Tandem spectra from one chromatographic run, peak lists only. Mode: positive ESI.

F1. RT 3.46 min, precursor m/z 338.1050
strong (>30%): 113.0161 144.0521 157.0157 206.9227 276.9179 298.0262 313.2046 313.9007 330.9091 332.9123

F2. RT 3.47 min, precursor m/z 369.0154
strong (>30%): 179.0630 228.9130 243.9246 247.9335 272.9499 297.9914 311.9454 313.9500 339.0040 358.0250

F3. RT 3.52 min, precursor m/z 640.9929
strong (>30%): 602.0248 640.9979
medium (5-30%): 128.0805 187.1760 229.1433 230.9228 307.0301 474.7113 582.0167 622.0229

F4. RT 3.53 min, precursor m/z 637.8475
strong (>30%): 229.1529 425.0970 602.0174
medium (5-30%): 124.9928 147.0577 452.0762 476.5156 517.9923 522.0012 601.5471

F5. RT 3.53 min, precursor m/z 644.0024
strong (>30%): 644.0063
medium (5-30%): 562.0110 602.0302 641.0051 641.5065
weak (<5%): 518.0084 582.0084 586.7453 612.9625 637.9731

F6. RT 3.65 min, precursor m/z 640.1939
strong (>30%): 602.0222 640.1935
medium (5-30%): 244.8680 309.9507 502.2213 507.3759 518.0011 588.2133 599.3070 622.0334

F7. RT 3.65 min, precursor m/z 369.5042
strong (>30%): 151.1442 180.0069 206.9842 247.9265 307.9601 328.0039 339.9350 349.0045 360.0113 367.1768

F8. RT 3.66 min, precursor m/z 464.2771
strong (>30%): 464.2831
medium (5-30%): 126.0169 169.1031 189.1342 201.1681 215.1805 229.1998 331.2220 339.2699 389.0172

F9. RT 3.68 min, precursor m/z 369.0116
strong (>30%): 131.9561 243.9367 245.9359 247.9339 265.9424 274.9321 276.9876 319.9912 339.9973 349.0160

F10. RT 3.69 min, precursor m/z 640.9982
strong (>30%): 641.0017
medium (5-30%): 158.9930 221.0035 245.9454 373.9613 393.9778 521.2905 531.0503 602.0231 603.0266

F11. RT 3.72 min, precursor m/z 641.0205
strong (>30%): 602.0179
medium (5-30%): 154.8402 228.9325 231.0205 375.3452 450.6535 518.0007 520.2327 538.0182 603.0262

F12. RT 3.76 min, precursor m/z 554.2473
strong (>30%): 554.2468
medium (5-30%): 221.1740 237.1152 442.2802 489.9681 500.2113 518.2253 521.6932 536.2296 541.6881

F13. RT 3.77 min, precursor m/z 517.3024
strong (>30%): 462.2738 480.2756
medium (5-30%): 159.1120 208.0663 319.2461 337.2559 463.2756 464.2741 481.2946 498.2818

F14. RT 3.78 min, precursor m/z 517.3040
strong (>30%): 337.2531 462.2684 480.2807
medium (5-30%): 126.0237 209.1364 295.2403 319.2376 338.2569 463.2726 498.2939

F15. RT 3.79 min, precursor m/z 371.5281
strong (>30%): 225.9776 229.9190 243.9040 247.9315 268.9257 328.9985 349.0040 358.0094 360.0052 369.3574

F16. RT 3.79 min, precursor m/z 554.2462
strong (>30%): 554.2469
medium (5-30%): 137.0055 401.9657 408.9918 412.0168 500.2222 510.2912 518.2245 520.2485 536.2329

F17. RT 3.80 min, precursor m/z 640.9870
strong (>30%): 602.0189
medium (5-30%): 180.0675 224.9421 243.9364 445.9453 540.0130 581.6033 603.0299 604.0180 637.9675

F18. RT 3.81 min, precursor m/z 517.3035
strong (>30%): 462.2688 480.2764
medium (5-30%): 126.0234 159.1190 199.1474 227.1858 337.2518 463.2669 464.2790 481.2812

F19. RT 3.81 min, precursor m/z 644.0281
strong (>30%): 602.0211 641.0064
medium (5-30%): 360.1053 502.9893 504.2721 505.0277 562.0023 603.0235 623.0323 642.1998

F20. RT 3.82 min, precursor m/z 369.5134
strong (>30%): 227.9253 245.9480 247.9340 254.9240 285.9531 307.0074 348.0235 348.4311 349.0009 358.0107

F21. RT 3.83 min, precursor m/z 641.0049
strong (>30%): 641.0110
medium (5-30%): 160.9262 240.9406 281.8474 361.9183 433.2382 483.7056 535.1299 580.8028 602.0215

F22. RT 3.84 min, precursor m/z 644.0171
strong (>30%): 644.0104
medium (5-30%): 582.0065 602.0231 641.0045 641.5009
weak (<5%): 246.9253 297.9933 305.2010 603.0337 642.2643

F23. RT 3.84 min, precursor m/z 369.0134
strong (>30%): 125.0432 245.9526 247.9375 249.9370 288.9886 289.9920 339.0103 348.7421 349.0003 351.9542

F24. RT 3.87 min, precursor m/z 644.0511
strong (>30%): 602.0187 641.0029
medium (5-30%): 206.9260 223.0779 266.9299 307.9547 476.4456 575.0834 622.0483 629.0114

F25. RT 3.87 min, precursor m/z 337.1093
strong (>30%): 337.1060
medium (5-30%): 127.0843 256.9561 258.9157 314.0259
weak (<5%): 132.0922 211.0132 256.1509 293.8744 313.1852

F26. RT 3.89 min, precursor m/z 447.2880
strong (>30%): 447.2944
medium (5-30%): 227.1410 304.0785 316.0084 372.9291 389.1072 410.4232 413.9915 436.4985 445.2330

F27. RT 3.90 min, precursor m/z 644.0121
strong (>30%): 644.0092
medium (5-30%): 602.0153 641.0133
weak (<5%): 251.0829 267.6991 274.9776 415.3389 474.8308 603.0052 641.5006

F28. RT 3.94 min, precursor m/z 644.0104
strong (>30%): 644.0109
medium (5-30%): 602.0240 641.0039 641.5155 642.0154
weak (<5%): 236.1353 361.1796 463.4570 538.0068 573.6526

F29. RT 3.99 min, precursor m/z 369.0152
strong (>30%): 110.0713 206.9664 225.9235 229.9241 245.9377 247.9297 293.1619 300.1536 303.0801 309.9672

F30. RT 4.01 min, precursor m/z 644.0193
strong (>30%): 602.0200 641.0057
medium (5-30%): 300.1217 305.1411 504.2436 526.2614 540.0047 601.9102 605.8521 641.5048

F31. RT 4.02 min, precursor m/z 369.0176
strong (>30%): 243.9414 246.9233 263.3128 280.2423 292.9419 297.9904 311.9488 338.0025 349.0027 360.0096

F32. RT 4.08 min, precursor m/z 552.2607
strong (>30%): 454.2919
medium (5-30%): 158.9841 190.9021 197.1332 370.9883 455.2955 456.2921 461.5094 472.3212 530.1699

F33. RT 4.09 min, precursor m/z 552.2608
strong (>30%): 454.2946 455.2928
medium (5-30%): 192.1174 348.9911 385.0256 440.9818 456.2927 471.0100 484.7440 529.7513

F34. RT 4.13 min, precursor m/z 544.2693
strong (>30%): 544.2665
medium (5-30%): 239.1856 241.9454 300.1501 317.1230 386.2226 414.3010 463.5596 526.2702 542.2538

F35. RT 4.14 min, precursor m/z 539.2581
strong (>30%): 520.2427 521.2375 539.2556
medium (5-30%): 223.9381 369.0482 394.1296 493.9898 502.2406 503.2317 534.8164

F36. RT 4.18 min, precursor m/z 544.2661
strong (>30%): 544.2651
medium (5-30%): 82.9750 183.0309 327.0412 414.3108 444.1536 485.2802 514.2209 526.2612 542.2493

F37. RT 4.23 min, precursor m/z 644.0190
strong (>30%): 644.0147
medium (5-30%): 177.0544 300.9958 498.0547 517.9915 567.0405 576.9655 588.7042 602.0236 640.9974

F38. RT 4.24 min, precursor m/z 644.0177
strong (>30%): 644.0093
medium (5-30%): 329.9573 521.9958 602.0247 602.5458 641.0024 641.3775 641.5004
weak (<5%): 289.3132 420.9621

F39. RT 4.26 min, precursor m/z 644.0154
strong (>30%): 644.0115
medium (5-30%): 535.8701 602.0182 603.0212 640.9920 641.4927
weak (<5%): 284.8879 311.0016 323.1056 622.0286

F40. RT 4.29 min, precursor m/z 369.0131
strong (>30%): 187.9974 210.9133 245.9340 247.9345 250.9136 257.0641 291.9474 349.0023 356.9980 360.0020

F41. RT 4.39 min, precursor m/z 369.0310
strong (>30%): 168.0046 243.9430 247.9315 254.9241 285.9531 307.9497 325.1815 348.0101 348.6987 359.0051

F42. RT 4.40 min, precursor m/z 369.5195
strong (>30%): 156.9939 227.9718 247.9325 263.9444 297.9901 316.7169 333.9521 338.9904 349.0078 358.0089

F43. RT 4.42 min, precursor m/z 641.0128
strong (>30%): 215.9973 221.0009 265.0121 309.9943 318.8737 359.3159 374.1529 535.1046 602.0185 624.8571

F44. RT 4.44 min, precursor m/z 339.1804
strong (>30%): 337.1037
medium (5-30%): 217.1972 231.9814 243.0441 261.0590 293.9932 304.1578 312.0922 320.6675 339.1848

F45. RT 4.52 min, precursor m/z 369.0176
strong (>30%): 245.9426 297.9959 313.9468 324.2169 338.9995 346.1247 350.0236 357.4388 358.0076 369.0125

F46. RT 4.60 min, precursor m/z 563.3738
strong (>30%): 563.3705
medium (5-30%): 142.9342 180.9185 334.0763 344.1505 417.8669 446.9540 486.7619 493.7069 518.0020

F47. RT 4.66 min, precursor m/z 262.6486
strong (>30%): 77.0406 83.0758 95.0873 131.9959 168.0190 203.9098 205.1001 216.8151 217.1313 254.1638

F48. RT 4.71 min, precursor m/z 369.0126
strong (>30%): 138.9886 227.9280 228.9011 247.9337 304.1833 308.9865 348.0055 349.0027 358.0064 367.1806

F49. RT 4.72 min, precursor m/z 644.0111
strong (>30%): 644.0128
medium (5-30%): 248.9821 387.1451 465.7870 471.3059 533.9128 582.0097 602.0272 641.0016 641.5007

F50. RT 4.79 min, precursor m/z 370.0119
strong (>30%): 200.9821 229.9226 244.9253 245.9366 246.9155 298.1029 311.9500 349.0045 358.0104 360.0059

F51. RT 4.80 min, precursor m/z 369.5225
strong (>30%): 81.0647 149.1319 247.9333 259.1934 272.9429 282.9409 287.2086 327.6674 338.0100 349.0055

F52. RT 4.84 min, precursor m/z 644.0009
strong (>30%): 644.0077
medium (5-30%): 320.0113 332.9795 471.3582 491.9168 510.0168 567.0355 599.7011 640.9988 641.4987

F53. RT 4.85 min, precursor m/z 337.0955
strong (>30%): 153.1140 154.9386 179.1090 249.0663 284.9565 285.0479 311.0081 314.9250 315.1424 317.1782

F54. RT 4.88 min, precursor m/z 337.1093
strong (>30%): 337.1053
medium (5-30%): 158.9269 237.0641 253.0310 256.2201 291.0485 293.1262 298.9416 308.8927 318.2200

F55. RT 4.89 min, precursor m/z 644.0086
strong (>30%): 644.0135
medium (5-30%): 118.0022 317.9887 347.2571 433.9246 505.0407 582.0510 602.0181 641.0135 641.4946

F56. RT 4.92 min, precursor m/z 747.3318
strong (>30%): 299.1402 461.1917
medium (5-30%): 212.1529 213.1426 241.1387 300.1454 457.1601 462.1989 585.2692 705.9774

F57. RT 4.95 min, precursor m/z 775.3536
strong (>30%): 327.1703
medium (5-30%): 226.1063 249.0798 299.1237 328.1748 518.0539 613.3113 634.4507 643.9963 672.7013

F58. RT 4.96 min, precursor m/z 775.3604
strong (>30%): 299.1386 327.1712
medium (5-30%): 195.1005 430.8406 502.5776 528.1252 613.3040 709.8313 771.5330 775.3643

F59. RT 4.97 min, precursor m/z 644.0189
strong (>30%): 644.0145
medium (5-30%): 121.1003 340.7640 340.8250 397.1138 403.0205 412.1078 602.0206 640.9250 640.9921

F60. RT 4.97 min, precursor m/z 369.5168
strong (>30%): 229.9675 246.9178 247.9322 251.9548 267.9386 333.8845 337.9891 349.0063 355.2874 367.0118

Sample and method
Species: Homo sapiens
Instrument: impact
Sample: method: C18 reverse phase, ESI positive, Maxis Impact HD; clinical group: healthy; material: feces; time: day 6; extract: ethanol-water (9:1)
Study: Malawi Legume Study
